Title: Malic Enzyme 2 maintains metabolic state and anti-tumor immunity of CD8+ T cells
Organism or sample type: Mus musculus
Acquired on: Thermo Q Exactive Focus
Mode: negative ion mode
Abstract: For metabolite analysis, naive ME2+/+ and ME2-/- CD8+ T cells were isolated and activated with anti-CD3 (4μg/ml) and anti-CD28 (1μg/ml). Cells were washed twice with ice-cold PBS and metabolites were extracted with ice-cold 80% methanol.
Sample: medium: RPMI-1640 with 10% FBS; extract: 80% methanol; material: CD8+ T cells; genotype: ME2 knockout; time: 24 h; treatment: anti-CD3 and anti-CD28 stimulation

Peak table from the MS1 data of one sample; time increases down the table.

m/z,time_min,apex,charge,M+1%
850.598,3.00,2.6e5,1,63
736.494,3.00,2.5e5,1,38
862.562,3.00,2.5e5,-,-
786.510,3.00,2.4e5,-,-
225.150,3.00,2.4e5,-,-
96.288,3.00,2.3e5,-,-
749.533,3.00,2.0e5,-,-
93.509,3.00,2.0e5,-,-
742.541,3.00,2.0e5,-,-
84.009,3.00,1.8e5,-,-
179.072,3.00,1.6e5,-,-
173.119,3.00,1.6e5,-,-
183.103,3.00,1.5e5,-,-
432.313,3.00,1.5e5,-,-
90.731,3.00,1.4e5,-,-
842.557,3.02,1.7e6,1,54
818.593,3.02,1.4e6,1,52
890.593,3.02,1.0e6,1,56
212.075,3.02,9.9e5,-,-
868.572,3.02,8.9e5,1,50
814.562,3.02,7.3e5,1,51
348.276,3.02,7.1e5,-,-
448.308,3.02,6.9e5,-,-
788.546,3.02,6.4e5,1,51
764.546,3.02,5.8e5,1,46
101.061,3.02,5.7e5,-,-
391.286,3.02,5.6e5,-,-
192.067,3.02,4.7e5,-,-
209.046,3.02,3.8e5,-,-
762.531,3.02,3.6e5,1,71
87.045,3.02,3.5e5,-,-
721.483,3.02,3.4e5,-,-
85.030,3.02,3.0e5,-,-
211.011,3.02,3.0e5,-,-
852.578,3.02,2.8e5,1,69
722.489,3.02,2.7e5,1,48
894.588,3.02,2.4e5,1,63
828.577,3.02,2.4e5,1,60
912.578,3.02,2.2e5,-,-
736.515,3.02,2.1e5,-,-
